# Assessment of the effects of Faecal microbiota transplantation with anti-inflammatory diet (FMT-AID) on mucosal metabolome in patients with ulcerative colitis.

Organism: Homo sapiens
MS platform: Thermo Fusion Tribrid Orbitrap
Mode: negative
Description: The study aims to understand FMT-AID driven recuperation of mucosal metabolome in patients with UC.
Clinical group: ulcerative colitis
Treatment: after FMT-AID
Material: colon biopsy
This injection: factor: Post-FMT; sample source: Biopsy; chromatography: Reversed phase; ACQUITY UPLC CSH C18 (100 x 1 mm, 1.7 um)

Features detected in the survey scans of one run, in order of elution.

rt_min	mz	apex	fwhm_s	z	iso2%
3.64	232.935	1.3e4	78	-	-
3.64	159.870	1.3e4	42	-	-
3.64	235.919	1.2e4	85	-	-
3.64	212.877	1.1e4	24	-	-
3.64	99.045	1.1e4	14	-	-
3.66	145.051	8.4e4	24	-	-
3.66	378.919	1.9e4	75	-	-
3.66	182.897	1.4e4	84	-	-
3.66	112.004	1.4e4	281	-	-
3.66	286.909	1.2e4	35	-	-
3.66	235.933	1.1e4	21	-	-
3.69	237.092	1.9e5	10	-	-
3.69	536.824	1.6e4	87	-	-
3.69	206.968	1.1e4	38	-	-
3.72	225.898	2.1e5	94	-	-
3.72	302.067	1.8e5	12	1	29
3.72	146.939	1.6e5	94	-	-
3.72	134.047	1.4e5	16	-	-
3.72	329.086	1.1e5	12	-	-
3.72	180.973	7.3e4	89	-	-
3.72	411.013	4.0e4	10	-	-
3.72	266.090	3.9e4	10	-	-
3.72	414.044	2.5e4	30	-	-
3.72	628.058	2.2e4	59	-	-
3.72	364.058	1.8e4	9	-	-
3.72	587.032	1.7e4	64	-	-
3.72	313.093	1.5e4	7	-	-
3.72	169.834	1.2e4	45	-	-
3.75	233.931	9.3e4	94	-	-
3.75	127.015	6.5e4	395	-	-
3.75	378.099	5.2e4	10	-	-
3.75	316.949	3.8e4	80	-	-
3.75	183.848	3.5e4	64	-	-
3.75	146.961	3.0e4	103	-	-
3.75	384.099	3.0e4	10	-	-
3.75	105.960	2.9e4	63	-	-
3.75	290.855	2.1e4	92	-	-
3.75	232.932	1.5e4	99	-	-
3.75	92.928	1.5e4	87	-	-
3.75	210.868	1.3e4	26	-	-
3.75	158.901	1.3e4	33	-	-
3.75	184.890	1.3e4	85	-	-
3.75	460.020	1.3e4	42	-	-
3.78	102.957	1.1e5	131	-	-
3.78	104.954	3.7e4	131	-	-
3.78	466.990	2.5e4	30	-	-
3.78	524.940	1.7e4	85	-	-
3.78	158.909	1.6e4	63	-	-
3.78	126.020	1.1e4	26	-	-
3.81	158.979	1.4e5	97	1	14
3.81	242.852	3.4e4	64	-	-
3.81	237.931	2.4e4	92	-	-
3.81	136.910	2.3e4	89	-	-
3.81	544.239	2.0e4	17	-	-
3.81	102.934	1.8e4	51	-	-
3.81	320.887	1.3e4	80	-	-
3.81	347.031	1.3e4	16	-	-
3.81	244.849	1.3e4	35	-	-
3.81	452.021	1.2e4	26	-	-
3.81	309.103	1.1e4	17	-	-
3.81	94.925	1.1e4	17	-	-
3.81	124.895	1.1e4	10	-	-
3.84	157.901	1.1e5	61	-	-
3.84	116.930	1.1e5	40	-	-
3.84	176.875	8.6e4	61	-	-
3.84	248.961	8.5e4	85	-	-
3.84	437.010	6.0e4	23	-	-
3.84	446.966	5.5e4	23	-	-
3.84	445.958	5.1e4	21	-	-
3.84	384.034	4.9e4	57	-	-
3.84	305.019	3.1e4	21	-	-
3.84	199.881	2.9e4	45	-	-
3.84	178.872	2.5e4	52	-	-
3.84	347.028	2.0e4	28	-	-
3.84	236.886	2.0e4	71	-	-
3.84	491.964	1.8e4	30	-	-
3.84	430.039	1.7e4	54	-	-
3.84	441.971	1.4e4	10	-	-
3.84	426.982	1.4e4	14	-	-
3.84	252.881	1.4e4	33	-	-
3.84	384.936	1.3e4	49	-	-
3.84	330.900	1.2e4	23	-	-
3.84	506.975	1.1e4	10	-	-
3.87	116.930	7.2e4	40	-	-
3.87	303.056	6.2e4	9	-	-
3.87	445.008	4.6e4	26	-	-
3.87	307.034	4.5e4	24	-	-
3.87	348.038	4.3e4	23	-	-
3.87	415.028	4.0e4	24	-	-
3.87	112.999	3.2e4	338	-	-
3.87	405.000	3.1e4	26	-	-
3.87	236.927	2.5e4	94	-	-
3.87	237.088	2.2e4	10	-	-
3.87	430.993	2.2e4	19	-	-
3.87	440.963	2.0e4	17	-	-
3.87	588.077	2.0e4	30	-	-
3.87	445.018	2.0e4	35	-	-
3.87	599.099	1.9e4	28	-	-
3.87	513.946	1.9e4	26	-	-
3.87	432.019	1.8e4	19	-	-
3.87	617.110	1.7e4	14	-	-
3.87	211.918	1.7e4	17	-	-
3.87	282.823	1.5e4	59	-	-
3.87	417.211	1.3e4	7	-	-
3.87	187.109	1.2e4	9	-	-
3.87	283.914	1.1e4	16	-	-
3.87	235.934	1.0e4	7	-	-
3.90	668.111	1.4e4	7	-	-
3.93	317.100	4.4e4	17	-	-
3.93	489.233	1.6e4	9	-	-
3.95	403.050	2.1e5	16	-	-
3.95	325.033	1.9e5	14	-	-
3.95	397.033	1.2e5	10	1	25
3.95	352.052	1.0e5	12	-	-
3.95	182.046	9.4e4	10	-	-
3.95	479.985	6.8e4	14	-	-
3.95	415.006	6.2e4	10	-	-
3.95	461.980	5.5e4	12	-	-
3.95	406.993	5.2e4	14	-	-
3.95	351.036	5.0e4	10	-	-
3.95	91.005	3.6e4	31	-	-
3.95	267.058	3.2e4	7	-	-
3.95	116.932	2.0e4	45	-	-
3.95	365.072	1.3e4	7	-	-
3.98	615.123	2.3e5	10	1	-
3.98	365.051	2.2e5	10	1	-
3.98	385.011	1.7e5	9	-	-
3.98	588.068	1.5e5	7	1	-
3.98	367.000	1.4e5	9	-	-
3.98	598.152	1.1e5	7	-	-
3.98	625.126	1.1e5	9	1	-
3.98	633.122	1.1e5	7	-	-
3.98	635.082	9.0e4	7	-	-
3.98	825.221	7.5e4	7	-	-
3.98	313.080	6.2e4	9	-	-
3.98	619.109	4.4e4	7	-	-
3.98	343.091	4.3e4	9	-	-
3.98	66.769	4.1e4	9	-	-
3.98	593.115	3.6e4	9	-	-
3.98	357.107	3.5e4	9	-	-
3.98	410.002	2.9e4	9	-	-
3.98	591.112	2.8e4	10	-	-
3.98	336.059	2.7e4	10	-	-
3.98	656.056	2.6e4	7	-	-
3.98	381.068	2.3e4	9	-	-
3.98	657.064	2.3e4	7	-	-
3.98	349.057	2.0e4	7	-	-
3.98	147.066	2.0e4	17	-	-
3.98	331.068	1.8e4	9	-	-
3.98	655.104	1.8e4	7	-	-
3.98	96.962	1.6e4	51	-	-
3.98	618.193	1.4e4	7	-	-
3.98	403.966	1.4e4	7	-	-
4.01	596.173	2.2e5	7	-	-
4.01	328.091	2.1e5	9	1	-
4.01	268.072	1.8e5	10	-	-
4.01	572.149	1.7e5	7	-	-
4.01	586.144	1.6e5	7	-	-
4.01	283.083	7.3e4	7	-	-
4.01	613.163	6.9e4	7	-	-
4.01	630.134	5.3e4	10	-	-
4.01	401.969	5.1e4	10	-	-
4.01	66.768	5.1e4	10	-	-
4.01	381.056	3.8e4	10	-	-
4.01	400.021	3.5e4	9	-	-
4.01	150.042	3.3e4	7	-	-
4.01	293.071	2.7e4	10	-	-
4.01	610.128	2.5e4	12	-	-
4.01	302.136	2.3e4	9	-	-
4.01	641.057	2.0e4	7	-	-
4.01	335.050	1.4e4	7	-	-
4.04	399.117	2.2e5	7	1	-
4.04	318.062	1.7e5	9	-	-
4.04	345.081	9.5e4	9	-	-
4.04	380.053	8.5e4	9	-	-
4.04	235.083	6.8e4	7	-	-
4.04	421.099	6.6e4	7	-	-
4.04	427.008	6.4e4	9	-	-
4.04	418.061	3.5e4	9	-	-
4.04	380.062	3.5e4	12	-	-
4.04	340.044	2.9e4	10	-	-
4.04	640.137	2.8e4	7	-	-
4.04	387.034	2.8e4	14	-	-
4.04	417.001	2.1e4	10	-	-
4.07	199.023	1.1e5	7	-	-
4.07	87.045	8.7e4	7	-	-
4.07	547.121	6.3e4	5	-	-
4.07	275.958	5.8e4	7	-	-
4.07	153.017	5.8e4	7	-	-
4.07	213.958	5.1e4	7	-	-
4.07	240.052	4.6e4	30	-	-
4.07	113.024	4.3e4	190	-	-
4.07	230.961	4.0e4	7	-	-
4.07	166.015	1.6e4	84	-	-
4.07	320.074	1.3e4	10	-	-
4.10	419.989	5.6e4	16	-	-
4.10	192.034	5.2e4	19	-	-
4.10	520.243	1.8e4	12	-	-
4.10	408.952	1.3e4	21	-	-
4.13	313.040	1.2e5	10	-	-
4.13	418.031	5.5e4	16	-	-
4.13	418.981	4.9e4	16	-	-
4.13	207.078	4.7e4	7	-	-
4.13	190.051	4.3e4	7	-	-
4.13	372.975	4.0e4	16	-	-
4.13	649.070	3.5e4	9	-	-
4.13	404.016	2.3e4	24	-	-
4.13	205.036	1.8e4	47	-	-
4.13	110.025	1.8e4	44	-	-
4.13	313.542	1.7e4	7	-	-
4.13	430.993	1.5e4	14	-	-
4.16	101.941	5.7e4	12	-	-
4.16	261.852	5.1e4	16	-	-
4.16	260.024	3.7e4	16	-	-
4.16	261.979	3.5e4	7	-	-
4.16	252.917	3.3e4	16	-	-
4.16	440.963	2.6e4	14	-	-
4.16	236.878	1.8e4	16	-	-
4.16	329.839	1.5e4	16	-	-
4.16	290.855	1.5e4	17	-	-
4.16	188.888	1.4e4	19	-	-
4.16	158.909	1.3e4	9	-	-
4.16	311.834	1.2e4	14	-	-
4.16	286.909	1.1e4	14	-	-
4.16	117.925	1.1e4	21	-	-
4.16	173.046	1.0e4	36	-	-
4.19	285.909	1.9e5	16	-	-
4.19	335.892	5.9e4	16	-	-
4.19	196.885	5.7e4	17	-	-
4.19	258.917	5.1e4	21	-	-
4.19	445.958	4.1e4	16	-	-
4.19	363.036	4.0e4	26	-	-
4.19	410.033	3.9e4	16	-	-
4.19	353.897	3.7e4	14	-	-
4.19	146.923	3.6e4	16	-	-
4.19	205.936	3.3e4	17	-	-
4.19	307.857	2.6e4	21	-	-
4.19	194.925	2.5e4	14	-	-
4.19	440.013	2.3e4	16	-	-
4.19	375.879	2.1e4	12	-	-
4.19	226.918	2.0e4	21	-	-
4.19	138.988	2.0e4	12	-	-
4.19	453.077	2.0e4	23	-	-
4.19	299.920	2.0e4	14	-	-
4.19	441.971	2.0e4	14	-	-
4.19	378.919	1.9e4	9	-	-
4.19	208.935	1.9e4	12	-	-
4.19	236.887	1.9e4	16	-	-
4.19	412.258	1.8e4	7	-	-
4.19	420.842	1.8e4	17	-	-
4.19	207.919	1.7e4	16	-	-
4.19	317.831	1.7e4	17	-	-
4.19	238.913	1.6e4	10	-	-
4.19	102.933	1.6e4	7	-	-
4.19	628.072	1.6e4	12	-	-
4.19	356.832	1.5e4	16	-	-
4.19	164.896	1.5e4	14	-	-
4.19	188.933	1.5e4	17	-	-
4.19	183.913	1.5e4	17	-	-
4.19	309.857	1.4e4	17	-	-
4.19	197.059	1.4e4	10	-	-
4.19	162.934	1.4e4	14	-	-
4.19	187.073	1.4e4	14	-	-
4.19	491.964	1.4e4	9	-	-
4.19	131.944	1.3e4	17	-	-
4.19	668.112	1.3e4	14	-	-
4.19	513.946	1.3e4	16	-	-
4.19	199.881	1.3e4	14	-	-
4.19	148.919	1.3e4	16	-	-
4.19	432.017	1.2e4	17	-	-
4.19	320.887	1.1e4	14	-	-
4.19	115.923	1.1e4	9	-	-
4.19	340.994	1.1e4	7	-	-
4.19	210.880	1.1e4	9	-	-
4.22	369.023	2.3e5	16	1	-
4.22	225.898	2.0e5	16	-	-
4.22	225.062	1.9e5	28	-	-
4.22	132.924	1.8e5	143	-	-
4.22	102.957	1.7e5	12	-	-
4.22	158.979	1.6e5	16	1	-
4.22	251.079	1.5e5	5	-	-
4.22	257.820	1.5e5	14	-	-
4.22	186.904	1.4e5	14	-	-
4.22	146.939	1.4e5	21	-	-
4.22	135.031	1.3e5	45	-	-
4.22	255.823	1.3e5	16	-	-
4.22	124.007	1.2e5	10	-	-
4.22	142.914	1.2e5	14	-	-
4.22	130.944	1.1e5	24	-	-
4.22	215.869	1.1e5	12	-	-
4.22	242.944	1.1e5	14	-	-
4.22	146.046	9.8e4	10	-	-
4.22	248.961	9.6e4	14	-	-
4.22	164.948	9.1e4	16	-	-
4.22	163.898	8.5e4	12	-	-
4.22	229.875	8.4e4	14	-	-
4.22	128.960	8.1e4	10	-	-
4.22	303.914	7.8e4	16	-	-
4.22	192.929	7.8e4	16	-	-
4.22	241.883	7.6e4	16	-	-
4.22	197.903	7.6e4	16	-	-
4.22	219.846	7.5e4	16	-	-
4.22	119.908	7.5e4	12	-	-
4.22	164.957	7.5e4	16	-	-
4.22	217.866	7.4e4	10	-	-
4.22	180.973	7.2e4	12	-	-
4.22	275.880	7.0e4	16	-	-
4.22	113.926	7.0e4	142	-	-
4.22	391.017	7.0e4	52	-	-
4.22	265.852	6.8e4	12	-	-
4.22	184.986	6.4e4	97	-	-
4.22	371.902	6.3e4	12	-	-
4.22	153.869	6.3e4	10	-	-
4.22	176.875	6.2e4	12	-	-
4.22	360.972	6.1e4	16	-	-
4.22	104.954	6.1e4	10	-	-
4.22	278.829	6.1e4	14	-	-
4.22	227.895	6.0e4	14	-	-
4.22	205.840	5.9e4	12	-	-
4.22	207.837	5.8e4	9	-	-
4.22	197.808	5.5e4	14	-	-
4.22	221.843	5.2e4	12	-	-
4.22	195.811	5.0e4	12	-	-
4.22	437.010	4.9e4	10	-	-
4.22	103.920	4.7e4	17	-	-
4.22	267.849	4.7e4	14	-	-
4.22	143.933	4.7e4	14	-	-
4.22	352.855	4.6e4	16	-	-
4.22	135.902	4.4e4	16	-	-
4.22	180.900	4.4e4	19	-	-
4.22	280.826	4.3e4	16	-	-
4.22	117.919	4.3e4	142	-	-
4.22	226.966	4.3e4	12	-	-
4.22	101.934	4.2e4	140	-	-
4.22	316.949	4.2e4	14	-	-
4.22	446.966	4.1e4	21	-	-
4.22	102.949	3.9e4	21	-	-
4.22	140.012	3.7e4	47	-	-
4.22	465.104	3.7e4	7	-	-
4.22	415.028	3.6e4	14	-	-
4.22	310.932	3.6e4	14	-	-
4.22	241.893	3.5e4	16	-	-
4.22	155.866	3.5e4	12	-	-
4.22	414.044	3.3e4	26	-	-
4.22	243.063	3.3e4	17	-	-
4.22	211.918	3.2e4	19	-	-
4.22	228.846	3.2e4	12	-	-
4.22	326.904	3.1e4	19	-	-
4.22	231.872	3.0e4	14	-	-
4.22	228.065	2.9e4	14	-	-
4.22	199.805	2.9e4	14	-	-
4.22	358.019	2.9e4	10	-	-
4.22	472.254	2.8e4	9	-	-
4.22	315.834	2.7e4	14	-	-
4.22	384.034	2.7e4	14	-	-
4.22	260.917	2.7e4	14	-	-
4.22	179.936	2.6e4	17	-	-
4.22	165.895	2.6e4	10	-	-
4.22	309.871	2.5e4	16	-	-
4.22	125.873	2.5e4	14	-	-
4.22	211.002	2.5e4	14	-	-
4.22	238.875	2.5e4	12	-	-
4.22	218.817	2.4e4	10	-	-
4.22	283.903	2.4e4	17	-	-
4.22	254.917	2.4e4	10	-	-
4.22	213.044	2.3e4	14	-	-
4.22	465.175	2.3e4	9	-	-
4.22	275.919	2.3e4	12	-	-
4.22	181.938	2.3e4	14	-	-
4.22	328.905	2.3e4	10	-	-
4.22	242.852	2.2e4	12	-	-
4.22	121.905	2.2e4	16	-	-
4.22	230.843	2.0e4	12	-	-
4.22	297.000	2.0e4	14	-	-
4.22	288.858	2.0e4	12	-	-
4.22	199.900	2.0e4	14	-	-
4.22	98.939	2.0e4	19	-	-
4.22	327.084	2.0e4	9	-	-
4.22	178.872	2.0e4	14	-	-
4.22	154.928	1.9e4	19	-	-
4.22	122.894	1.9e4	12	-	-
4.22	204.943	1.9e4	24	-	-
4.22	355.236	1.8e4	7	-	-
4.22	219.932	1.8e4	12	-	-
4.22	220.815	1.8e4	16	-	-
4.22	216.910	1.8e4	17	-	-
4.22	289.068	1.8e4	23	-	-
4.22	148.950	1.7e4	16	-	-
4.22	365.884	1.7e4	24	-	-
4.22	187.904	1.7e4	14	-	-
4.22	248.900	1.6e4	12	-	-
4.22	240.903	1.6e4	14	-	-
4.22	466.990	1.6e4	14	-	-
4.22	136.910	1.5e4	17	-	-
4.22	394.892	1.5e4	12	-	-
4.22	85.946	1.5e4	33	-	-
4.22	240.871	1.5e4	21	-	-
4.22	490.819	1.5e4	14	-	-
4.22	226.997	1.4e4	23	-	-
4.22	536.824	1.4e4	12	-	-
